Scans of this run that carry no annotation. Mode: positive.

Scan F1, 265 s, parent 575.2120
575.2083 : 100 / 429.1573 : 77 / 428.1507 : 3 / 413.2500 : 6 / 413.1565 : 9 / 351.2507 : 3 / 334.8794 : 4 / 285.1149 : 23 / 284.1075 : 3 / 283.0989 : 9 / 267.1044 : 93 / 265.0886 : 8 / 107.9333 : 3 / 96.9811 : 3 / 82.8956 : 4 / 73.8859 : 3 / 58.9569 : 2

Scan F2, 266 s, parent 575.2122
575.2064 : 100 / 429.1582 : 23 / 413.2503 : 9 / 413.1578 : 11 / 412.1502 : 6 / 353.9832 : 4 / 334.0276 : 4 / 285.1137 : 7 / 267.1040 : 23 / 265.0899 : 4 / 135.1679 : 3 / 123.8584 : 3 / 96.0596 : 3 / 92.9871 : 4 / 62.0395 : 3

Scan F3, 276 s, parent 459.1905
459.1906 : 13 / 442.0574 : 4 / 413.1848 : 100 / 359.6641 : 4 / 311.1534 : 4 / 293.1419 : 12 / 283.0335 : 3 / 272.1083 : 6 / 265.0224 : 23 / 223.0126 : 6 / 219.0172 : 5 / 205.0016 : 8 / 177.1635 : 4 / 177.0081 : 6 / 162.9909 : 5 / 158.9965 : 6 / 144.9812 : 5

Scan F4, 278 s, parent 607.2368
607.2366 : 100 / 577.2260 : 2 / 561.1647 : 20 / 531.1555 : 13 / 445.1835 : 17 / 444.1761 : 2 / 415.0859 : 3 / 395.1302 : 5 / 379.1367 : 10 / 365.1217 : 4 / 354.7796 : 1 / 350.1545 : 1 / 329.1002 : 1 / 285.0313 : 1 / 234.0858 : 6 / 233.0782 : 2 / 212.8883 : 1 / 189.0527 : 3 / 83.0624 : 1 / 61.9095 : 1

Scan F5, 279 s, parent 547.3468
547.3448 : 100 / 517.1969 : 1 / 474.9384 : 1 / 410.2868 : 1 / 385.0737 : 2 / 367.2824 : 11 / 289.1469 : 1 / 203.0524 : 1

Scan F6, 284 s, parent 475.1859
475.1857 : 81 / 447.1902 : 54 / 429.1797 : 100 / 420.0312 : 2 / 419.0288 : 2 / 334.9294 : 3 / 327.1501 : 2 / 303.0505 : 2 / 193.1584 : 6 / 175.0752 : 2 / 99.0810 : 4

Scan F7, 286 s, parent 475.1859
475.1842 : 43 / 447.1905 : 45 / 429.1799 : 100 / 401.0175 : 2 / 369.1581 : 2 / 327.1493 : 2 / 309.1364 : 5 / 303.0505 : 3 / 237.0277 : 2 / 219.0177 : 2 / 211.1695 : 3 / 175.0750 : 2 / 99.0809 : 4

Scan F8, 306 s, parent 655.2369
655.2351 : 100 / 429.1521 : 32 / 415.1372 : 44 / 334.9883 : 6 / 334.9358 : 15 / 334.8984 : 6 / 333.0843 : 5 / 317.0642 : 9 / 284.0156 : 5 / 247.0544 : 5 / 245.0783 : 9 / 232.0716 : 14 / 205.0471 : 62 / 82.9144 : 5 / 82.9075 : 6 / 50.0299 : 5

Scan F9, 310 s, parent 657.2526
657.2519 : 100 / 551.8306 : 4 / 541.6354 : 4 / 429.1507 : 18 / 423.2519 : 5 / 415.1345 : 18 / 334.9496 : 8 / 334.9105 : 11 / 281.3072 : 4 / 255.9891 : 5 / 249.0709 : 5 / 247.0939 : 5 / 234.0854 : 6 / 205.0475 : 30

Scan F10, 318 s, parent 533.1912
533.1942 : 2 / 487.1853 : 100 / 373.1515 : 2 / 367.1427 : 37 / 367.0558 : 4 / 355.1432 : 6 / 349.0426 : 4 / 348.8097 : 2 / 309.0515 : 3 / 291.0387 : 74 / 267.0383 : 7 / 249.0282 : 61 / 231.0178 : 25 / 203.7934 : 2 / 170.9967 : 3 / 83.9584 : 2 / 83.0508 : 2 / 81.0707 : 2

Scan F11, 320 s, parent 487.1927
487.1930 : 100 / 386.6592 : 4 / 386.0188 : 4 / 367.1418 : 12 / 352.3208 : 4 / 349.0538 : 5 / 325.1346 : 4 / 312.7892 : 4 / 291.0385 : 18 / 260.1718 : 4 / 249.0281 : 26 / 231.0179 : 16 / 178.8979 : 3 / 163.0389 : 10 / 90.8602 : 4 / 81.0704 : 7

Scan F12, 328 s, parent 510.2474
492.2337 : 3 / 431.1827 : 2 / 369.2272 : 35 / 351.2166 : 72 / 334.9570 : 5 / 320.2222 : 4 / 295.1900 : 13 / 277.1800 : 100 / 249.1852 : 13 / 231.1746 : 8 / 203.1801 : 3 / 137.0596 : 13 / 111.0444 : 3

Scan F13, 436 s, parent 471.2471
453.3604 : 6 / 405.2822 : 6 / 371.0988 : 4 / 318.9610 : 5 / 309.0239 : 5 / 239.1131 : 67 / 235.9683 : 6 / 227.9391 : 7 / 221.1023 : 9 / 217.9568 : 19 / 212.9513 : 18 / 202.2486 : 5 / 194.9413 : 24 / 193.0861 : 5 / 171.0139 : 100 / 155.0191 : 7 / 153.0037 : 7 / 97.1018 : 5 / 69.0704 : 5 / 50.9083 : 3

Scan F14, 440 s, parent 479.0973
479.0960 : 100 / 433.1385 : 1 / 415.1254 : 1 / 402.0568 : 11 / 399.3096 : 1 / 370.0835 : 1 / 335.2197 : 1 / 335.1628 : 1 / 335.1258 : 1 / 303.0500 : 26 / 293.0460 : 2 / 217.0139 : 1 / 159.0293 : 1 / 141.0181 : 1 / 131.0341 : 1 / 113.0235 : 1 / 85.0290 : 1

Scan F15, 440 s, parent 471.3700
471.3701 : 40 / 453.3605 : 6 / 405.7712 : 3 / 405.2840 : 5 / 397.2501 : 6 / 341.1854 : 13 / 335.2150 : 4 / 335.1698 : 6 / 335.1345 : 4 / 323.1781 : 3 / 279.0778 : 2 / 267.1142 : 14 / 262.1295 : 5 / 239.1130 : 67 / 227.9388 : 3 / 221.1029 : 9 / 217.9560 : 4 / 213.7718 : 2 / 212.9526 : 5 / 194.9408 : 5 / 173.8503 : 2 / 171.0141 : 100 / 155.0191 : 9 / 153.0034 : 15 / 97.1017 : 6 / 83.0863 : 5 / 82.9060 : 3 / 69.0708 : 5 / 66.9626 : 2 / 57.0707 : 3 / 55.0552 : 3

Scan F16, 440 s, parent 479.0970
479.0960 : 100 / 402.0565 : 11 / 370.0857 : 1 / 303.0500 : 10 / 293.0455 : 2 / 217.0141 : 1 / 85.0293 : 1

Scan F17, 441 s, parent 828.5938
828.5953 : 12 / 746.2591 : 6 / 496.3590 : 100 / 480.1086 : 4 / 437.2865 : 6 / 315.0426 : 4 / 210.8182 : 4 / 195.0946 : 3 / 145.0859 : 3 / 138.0809 : 4 / 86.0969 : 11 / 82.9223 : 5 / 80.9596 : 3 / 60.0813 : 3

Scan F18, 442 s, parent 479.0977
479.0962 : 100 / 433.1370 : 2 / 415.1277 : 3 / 402.0567 : 11 / 303.0501 : 59 / 293.0448 : 3 / 131.0346 : 1 / 113.0237 : 2 / 85.0290 : 3

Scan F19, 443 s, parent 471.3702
471.3691 : 36 / 453.3594 : 4 / 405.2849 : 3 / 335.1740 : 3 / 335.1391 : 4 / 262.1288 : 5 / 239.1130 : 68 / 221.1025 : 8 / 212.9518 : 4 / 205.0714 : 2 / 194.9403 : 3 / 194.0300 : 4 / 173.0101 : 3 / 171.0141 : 100 / 155.0191 : 9 / 153.0035 : 11 / 97.1017 : 4 / 83.0861 : 4 / 57.0707 : 4

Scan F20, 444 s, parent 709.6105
709.6112 : 81 / 691.5987 : 20 / 457.3273 : 7 / 407.3016 : 9 / 379.3143 : 17 / 335.1715 : 8 / 335.1377 : 8 / 318.2102 : 4 / 173.0103 : 5 / 171.0146 : 14 / 153.0056 : 4 / 69.0455 : 100

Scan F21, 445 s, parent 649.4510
407.0343 : 3 / 386.0096 : 4 / 299.1826 : 10 / 283.1521 : 6 / 269.1727 : 9 / 253.1413 : 61 / 223.1303 : 100 / 207.0991 : 47 / 193.1199 : 35 / 177.0885 : 92 / 131.1069 : 6 / 79.9852 : 4 / 76.0014 : 3 / 73.0655 : 10 / 59.0498 : 3

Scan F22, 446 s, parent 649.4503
369.2248 : 5 / 368.8070 : 2 / 299.1812 : 11 / 283.1521 : 4 / 269.1711 : 10 / 253.1407 : 64 / 251.1264 : 3 / 223.1303 : 100 / 207.0991 : 53 / 193.1199 : 34 / 177.0884 : 92 / 131.1070 : 7 / 73.0656 : 4 / 59.0500 : 3

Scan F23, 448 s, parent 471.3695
471.3693 : 37 / 453.3590 : 3 / 424.9516 : 3 / 405.2859 : 4 / 262.1295 : 3 / 239.1131 : 66 / 221.1025 : 9 / 205.0713 : 2 / 194.0305 : 5 / 173.0098 : 2 / 171.0141 : 100 / 169.0350 : 4 / 155.0193 : 7 / 153.0035 : 13 / 97.1015 : 6 / 83.0861 : 5 / 71.0864 : 2 / 69.0708 : 3 / 57.0705 : 2 / 55.0551 : 3

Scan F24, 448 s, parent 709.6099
709.6097 : 75 / 691.5981 : 25 / 684.0798 : 2 / 457.3243 : 10 / 407.3010 : 7 / 379.3133 : 16 / 173.0101 : 5 / 171.0142 : 15 / 155.0192 : 2 / 142.1027 : 2 / 69.0455 : 100

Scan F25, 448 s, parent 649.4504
369.2234 : 4 / 299.1828 : 9 / 283.1508 : 4 / 269.1719 : 8 / 253.1408 : 60 / 223.1302 : 100 / 207.0990 : 48 / 193.1198 : 32 / 177.0884 : 89 / 131.1067 : 5 / 59.0499 : 4

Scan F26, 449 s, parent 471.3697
471.3692 : 39 / 453.3577 : 5 / 405.2834 : 5 / 262.1297 : 4 / 239.1130 : 67 / 237.0972 : 2 / 221.1022 : 10 / 194.0301 : 5 / 173.0101 : 3 / 171.0140 : 100 / 169.0349 : 3 / 155.0194 : 9 / 153.0034 : 12 / 111.1173 : 3 / 97.1018 : 5 / 83.0861 : 6 / 69.0705 : 4 / 57.0708 : 3

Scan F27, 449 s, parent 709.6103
709.6096 : 71 / 691.5980 : 19 / 457.3257 : 10 / 407.3008 : 7 / 379.3134 : 14 / 259.2424 : 2 / 173.0096 : 5 / 171.0140 : 14 / 69.0455 : 100

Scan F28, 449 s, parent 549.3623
369.2239 : 8 / 325.1864 : 2 / 315.1766 : 15 / 285.1674 : 3 / 283.1523 : 14 / 269.1359 : 12 / 253.1407 : 79 / 251.1260 : 4 / 239.1252 : 17 / 223.1304 : 42 / 209.1142 : 6 / 207.0990 : 100 / 193.1199 : 8 / 179.1035 : 9 / 177.0885 : 93 / 163.0730 : 26 / 135.0807 : 9 / 133.0856 : 3 / 131.1068 : 4 / 89.0602 : 4 / 71.0858 : 2 / 59.0502 : 3 / 57.0708 : 3

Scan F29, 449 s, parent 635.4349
635.4272 : 7 / 392.1442 : 5 / 369.2265 : 4 / 311.2166 : 4 / 297.1684 : 4 / 293.1763 : 4 / 285.1686 : 5 / 269.1356 : 4 / 255.1560 : 4 / 253.7508 : 4 / 253.1412 : 50 / 251.1239 : 4 / 239.1255 : 25 / 223.1303 : 89 / 209.1157 : 5 / 207.0989 : 45 / 193.1195 : 37 / 179.1040 : 33 / 177.0883 : 100 / 163.0729 : 21 / 152.9888 : 4 / 131.1072 : 8 / 70.9536 : 3 / 59.0501 : 6

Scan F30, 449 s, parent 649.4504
369.2242 : 4 / 299.1828 : 9 / 297.1685 : 2 / 283.1513 : 5 / 269.1720 : 8 / 253.1407 : 61 / 251.1254 : 2 / 223.1302 : 100 / 207.0990 : 51 / 193.1198 : 35 / 177.0884 : 91 / 131.1067 : 5 / 59.0500 : 4

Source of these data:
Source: Anemone tomentosa
Mass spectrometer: Orbitrap Fusion
Study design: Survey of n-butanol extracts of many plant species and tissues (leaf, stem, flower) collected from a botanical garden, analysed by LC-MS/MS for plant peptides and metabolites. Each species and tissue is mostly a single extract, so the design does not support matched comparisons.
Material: leaf
Setting: botanical garden, adult live plants
Data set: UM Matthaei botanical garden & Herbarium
